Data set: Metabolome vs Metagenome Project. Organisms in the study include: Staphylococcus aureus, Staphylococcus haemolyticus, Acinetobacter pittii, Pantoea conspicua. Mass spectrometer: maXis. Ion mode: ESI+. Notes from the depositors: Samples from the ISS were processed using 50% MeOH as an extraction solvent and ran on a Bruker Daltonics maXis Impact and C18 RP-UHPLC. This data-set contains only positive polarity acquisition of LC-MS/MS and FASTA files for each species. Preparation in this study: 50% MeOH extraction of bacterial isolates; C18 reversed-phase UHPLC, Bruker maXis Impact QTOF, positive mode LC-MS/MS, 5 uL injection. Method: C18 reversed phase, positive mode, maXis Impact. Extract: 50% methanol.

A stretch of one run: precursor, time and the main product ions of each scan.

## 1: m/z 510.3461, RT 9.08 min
[510.3437 ... 100; 508.5884 ... 25; 327.2305 ... 24; 256.2662 ... 21; 289.1559 ... 20; 318.9025 ... 16; 99.0803 ... 16; 283.2670 ... 16; 271.8970 ... 15; 395.1270 ... 15; 311.2964 ... 15; 186.0226 ... 14; 107.0689 ... 14; 228.2364 ... 14; 229.2179 ... 14; 465.5143 ... 14; 133.0851 ... 14; 317.1796 ... 13; 433.3378 ... 13; 445.3835 ... 13; 359.7798 ... 13; 224.9701 ... 13]

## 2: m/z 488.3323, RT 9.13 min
[488.3315 ... 100; 485.3804 ... 97; 486.3797 ... 57; 327.2256 ... 28; 445.1863 ... 22; 150.0989 ... 18; 90.9763 ... 18; 405.3316 ... 17; 485.4680 ... 17; 184.8884 ... 17; 200.0001 ... 16; 485.4987 ... 16; 485.8141 ... 16; 176.9794 ... 16; 120.9853 ... 15; 216.0649 ... 15; 200.2085 ... 15; 228.2335 ... 15; 229.2406 ... 15; 285.2706 ... 15; 278.1972 ... 15; 329.1938 ... 15]

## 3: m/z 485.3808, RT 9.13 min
[485.3785 ... 100; 283.2626 ... 23; 138.0893 ... 15; 377.2137 ... 12; 103.0813 ... 12; 483.3113 ... 12; 469.8240 ... 12; 107.0854 ... 11; 204.9273 ... 11; 383.2684 ... 11; 311.2811 ... 10; 267.0611 ... 10; 293.1847 ... 10; 80.9488 ... 10; 301.1241 ... 10; 327.2351 ... 10; 375.1972 ... 10; 177.0112 ... 9; 453.3606 ... 9; 228.2290 ... 9; 233.1107 ... 9; 256.2320 ... 9]

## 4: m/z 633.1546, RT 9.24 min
[633.1559 ... 100; 195.0028 ... 10; 358.0696 ... 9; 301.0614 ... 9; 631.4772 ... 9; 329.2446 ... 8; 300.0757 ... 7; 223.0653 ... 7; 286.0096 ... 7; 225.0374 ... 7; 357.0714 ... 7; 284.0571 ... 7; 432.0840 ... 6; 355.0714 ... 6; 226.0487 ... 6; 225.0616 ... 6; 215.0535 ... 5; 304.1003 ... 5; 319.2317 ... 5; 565.3729 ... 5; 302.8571 ... 5; 351.2668 ... 4]

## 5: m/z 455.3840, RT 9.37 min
[455.3832 ... 100; 341.1855 ... 16; 184.8911 ... 15; 93.0748 ... 11; 107.0906 ... 11; 175.1488 ... 11; 325.2264 ... 11; 178.1077 ... 10; 192.1015 ... 10; 163.1569 ... 10; 177.0931 ... 10; 133.1097 ... 9; 371.1990 ... 9; 437.3117 ... 9; 147.1153 ... 9; 419.2363 ... 9; 153.0573 ... 9; 323.8513 ... 9; 271.1517 ... 9; 350.1614 ... 8; 378.8830 ... 8; 453.2808 ... 8]

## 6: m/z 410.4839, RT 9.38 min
[410.4840 ... 100; 214.2605 ... 11; 186.2252 ... 7; 242.2907 ... 7; 145.0706 ... 6; 176.9979 ... 6; 121.0676 ... 6; 199.1018 ... 6; 162.1402 ... 6; 408.3628 ... 5; 230.2009 ... 5; 92.1088 ... 5; 120.9932 ... 5; 232.8779 ... 5; 327.2334 ... 5; 366.3014 ... 5; 267.1437 ... 5; 86.9332 ... 5; 343.2325 ... 5; 373.2585 ... 5; 111.0495 ... 5; 143.0925 ... 5]

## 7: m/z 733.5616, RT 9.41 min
[733.5636 ... 100; 437.2013 ... 9; 731.4798 ... 9; 183.1165 ... 7; 731.5698 ... 7; 350.2130 ... 7; 537.0388 ... 7; 384.2021 ... 6; 457.1342 ... 6; 221.1288 ... 6; 357.0464 ... 6; 587.2548 ... 6; 588.0065 ... 6; 402.9731 ... 6; 654.6890 ... 6; 341.1250 ... 6; 465.2080 ... 6; 492.2900 ... 6; 157.1195 ... 6; 689.4669 ... 6; 650.1598 ... 6; 455.3267 ... 5]

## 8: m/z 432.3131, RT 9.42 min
[119.0898 ... 100; 183.1217 ... 95; 157.1057 ... 72; 196.1273 ... 54; 147.0856 ... 53; 209.1396 ... 46; 133.1038 ... 45; 143.0889 ... 43; 169.1055 ... 42; 168.0996 ... 41; 105.0724 ... 41; 159.1196 ... 41; 145.1046 ... 41; 197.1388 ... 40; 195.1236 ... 32; 131.0912 ... 30; 117.0730 ... 29; 199.1518 ... 28; 184.1261 ... 27; 171.1178 ... 27; 91.0571 ... 26; 142.0798 ... 26]

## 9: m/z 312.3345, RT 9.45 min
[312.3345 ... 100; 102.0955 ... 11; 88.0797 ... 10; 298.0556 ... 8; 186.1895 ... 7; 214.2234 ... 6; 98.0608 ... 6; 130.1251 ... 6; 297.2370 ... 6; 237.7781 ... 5; 107.0875 ... 5; 149.0359 ... 5; 302.7147 ... 4; 257.1948 ... 4; 128.1477 ... 4; 228.2344 ... 4; 143.1281 ... 4; 211.1232 ... 4; 181.1662 ... 4; 265.1295 ... 4; 242.2560 ... 4; 267.7481 ... 4]

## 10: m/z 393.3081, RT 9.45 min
[149.0281 ... 100; 393.3075 ... 71; 150.0308 ... 22; 281.2272 ... 9; 189.0360 ... 9; 347.2376 ... 7; 148.0909 ... 7; 179.1543 ... 7; 179.0878 ... 7; 304.2432 ... 6; 174.9908 ... 6; 253.1271 ... 6; 107.9686 ... 5; 211.0798 ... 5; 379.3122 ... 5; 140.0577 ... 5; 123.1212 ... 5; 135.1262 ... 5; 282.1714 ... 5; 165.0692 ... 5; 391.2991 ... 5; 260.1073 ... 5]

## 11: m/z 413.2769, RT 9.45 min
[413.2782 ... 100; 301.1499 ... 57; 410.4829 ... 44; 411.4877 ... 40; 189.0195 ... 34; 302.1563 ... 22; 411.3173 ... 12; 242.2890 ... 9; 59.0298 ... 8; 190.0226 ... 8; 411.3514 ... 7; 327.2368 ... 7; 214.2608 ... 7; 161.1191 ... 7; 209.1004 ... 7; 243.8303 ... 7; 189.0524 ... 7; 277.0392 ... 7; 212.2511 ... 7; 263.3135 ... 7; 269.1258 ... 7; 171.0147 ... 7]

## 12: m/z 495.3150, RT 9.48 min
[495.3157 ... 100; 162.9090 ... 7; 492.3154 ... 6; 493.3286 ... 6; 203.8118 ... 5; 95.0902 ... 5; 217.1195 ... 5; 270.3225 ... 5; 381.3149 ... 5; 421.2679 ... 4; 163.9942 ... 4; 123.1286 ... 4; 283.2695 ... 4; 137.1030 ... 4; 145.1073 ... 4; 212.2417 ... 4; 184.8972 ... 4; 414.3926 ... 4; 477.2678 ... 4; 186.8977 ... 4; 199.1000 ... 4; 474.8216 ... 4]
